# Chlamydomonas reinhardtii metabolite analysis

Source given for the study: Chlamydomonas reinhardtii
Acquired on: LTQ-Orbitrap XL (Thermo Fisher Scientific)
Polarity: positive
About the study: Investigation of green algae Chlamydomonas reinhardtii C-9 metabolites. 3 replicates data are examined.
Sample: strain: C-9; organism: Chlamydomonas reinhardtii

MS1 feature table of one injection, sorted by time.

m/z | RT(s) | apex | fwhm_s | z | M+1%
1026.5130 | 1570 | 5.9e4 | 49 | - | -
419.1905 | 1573 | 7.6e4 | 36 | - | -
847.3304 | 1573 | 6.5e4 | 16 | - | -
271.0537 | 1573 | 3.4e4 | 13 | - | -
1208.9977 | 1573 | 3.1e4 | 74 | - | -
284.1352 | 1576 | 8.9e4 | 22 | - | -
240.1317 | 1576 | 5.7e4 | 22 | - | -
810.3760 | 1576 | 3.6e4 | 87 | - | -
1147.7573 | 1579 | 6.9e4 | 67 | - | -
1235.2145 | 1579 | 4.3e4 | 48 | - | -
539.1047 | 1579 | 3.3e4 | 19 | - | -
413.2661 | 1579 | 3.2e4 | 48 | - | -
152.0924 | 1582 | 4.9e4 | 29 | - | -
843.4540 | 1582 | 4.7e4 | 32 | 1 | 46
174.1601 | 1586 | 8.3e4 | 26 | - | -
235.1744 | 1586 | 5.4e4 | 58 | - | -
865.7262 | 1586 | 3.7e4 | 54 | - | -
224.1856 | 1586 | 3.1e4 | 35 | - | -
1209.5983 | 1586 | 3.0e4 | 45 | - | -
202.0645 | 1589 | 1.6e5 | 22 | - | -
249.2059 | 1589 | 1.0e5 | 788 | - | -
424.2293 | 1589 | 9.6e4 | 26 | 2 | 39
209.9460 | 1589 | 8.7e4 | 116 | - | -
200.9956 | 1589 | 6.2e4 | 64 | - | -
161.5396 | 1589 | 5.8e4 | 19 | - | -
1114.5516 | 1589 | 5.5e4 | 67 | - | -
343.0503 | 1589 | 4.8e4 | 16 | - | -
1235.6138 | 1589 | 4.6e4 | 65 | - | -
183.9883 | 1589 | 4.1e4 | 69 | - | -
1548.0170 | 1589 | 3.4e4 | 29 | - | -
1230.4985 | 1589 | 3.4e4 | 22 | 1 | 49
276.1553 | 1592 | 1.9e5 | 32 | - | -
865.4753 | 1592 | 3.9e4 | 51 | 2 | 66
162.0358 | 1592 | 3.6e4 | 19 | - | -
160.0842 | 1592 | 3.6e4 | 22 | - | -
216.6137 | 1592 | 3.0e4 | 19 | - | -
1209.1983 | 1595 | 3.1e4 | 67 | - | -
270.1196 | 1599 | 1.0e5 | 22 | - | -
336.1205 | 1599 | 7.5e4 | 25 | 2 | 23
888.3687 | 1599 | 3.0e4 | 16 | - | -
1619.8224 | 1602 | 1.3e5 | 62 | 1 | 102
189.0321 | 1602 | 8.2e4 | 29 | - | -
290.1458 | 1602 | 5.7e4 | 26 | - | -
831.3353 | 1602 | 3.4e4 | 346 | - | -
257.0194 | 1602 | 3.2e4 | 32 | - | -
1115.0533 | 1604 | 5.3e4 | 64 | 2 | 72
1547.7652 | 1604 | 3.3e4 | 59 | - | -
461.7183 | 1608 | 4.5e4 | 22 | 2 | 42
352.2554 | 1608 | 3.1e4 | 29 | - | -
506.7508 | 1608 | 3.0e4 | 29 | - | -
481.9184 | 1611 | 3.3e4 | 45 | - | -
1079.4350 | 1618 | 1.4e5 | 26 | 1 | 46
540.2209 | 1618 | 6.9e4 | 19 | 2 | 50
1238.6141 | 1618 | 5.9e4 | 75 | - | -
1071.3009 | 1618 | 3.7e4 | 35 | - | -
626.7373 | 1618 | 3.2e4 | 13 | - | -
157.5766 | 1621 | 1.2e5 | 32 | 2 | 15
1238.4134 | 1621 | 8.2e4 | 44 | - | -
156.0767 | 1621 | 6.8e4 | 26 | - | -
1237.8122 | 1621 | 4.1e4 | 114 | 1 | 112
243.1087 | 1624 | 8.0e4 | 26 | - | -
1238.2129 | 1624 | 6.8e4 | 69 | - | -
810.3793 | 1624 | 5.0e4 | 78 | - | -
391.2841 | 1627 | 1.4e5 | 698 | - | -
973.3247 | 1627 | 1.2e5 | 22 | 1 | 35
1035.3853 | 1627 | 7.7e4 | 23 | 2 | 86
507.1555 | 1627 | 7.6e4 | 26 | 2 | 58
597.7345 | 1627 | 5.7e4 | 23 | 2 | 50
1081.3043 | 1627 | 5.4e4 | 23 | 1 | 44
430.2465 | 1627 | 4.6e4 | 44 | 3 | 73
1291.3915 | 1627 | 4.6e4 | 34 | - | -
515.6460 | 1627 | 3.4e4 | 29 | - | -
609.2997 | 1627 | 3.1e4 | 167 | - | -
870.7215 | 1627 | 3.1e4 | 19 | 3 | 101
1032.3616 | 1630 | 1.9e5 | 21 | 1 | 46
1305.5789 | 1630 | 1.3e5 | 26 | 2 | 104
515.1443 | 1630 | 1.2e5 | 26 | - | -
1054.3439 | 1630 | 6.6e4 | 21 | 1 | 40
1044.2466 | 1630 | 5.4e4 | 23 | 1 | 59
811.2730 | 1630 | 3.1e4 | 29 | - | -
1112.4094 | 1630 | 3.0e4 | 23 | - | -
1238.0124 | 1634 | 7.3e4 | 60 | 1 | 39
150.0760 | 1634 | 6.6e4 | 47 | - | -
1205.4310 | 1634 | 6.4e4 | 22 | 1 | 59
1089.3119 | 1634 | 4.8e4 | 26 | 1 | 31
158.0868 | 1634 | 3.1e4 | 19 | - | -
167.0920 | 1637 | 5.3e4 | 31 | - | -
200.0809 | 1637 | 5.1e4 | 30 | - | -
200.0795 | 1640 | 1.0e5 | 24 | - | -
167.0976 | 1640 | 8.4e4 | 37 | - | -
286.1508 | 1640 | 7.2e4 | 24 | - | -
200.0711 | 1640 | 7.1e4 | 21 | - | -
432.5405 | 1640 | 6.7e4 | 24 | 3 | 45
298.1032 | 1640 | 5.9e4 | 24 | - | -
810.9523 | 1640 | 4.9e4 | 104 | - | -
298.0881 | 1640 | 4.6e4 | 24 | - | -
247.0448 | 1640 | 3.6e4 | 21 | - | -
200.0678 | 1640 | 3.0e4 | 18 | - | -
299.0936 | 1643 | 1.0e5 | 21 | 1 | 21
220.5891 | 1643 | 6.3e4 | 30 | - | -
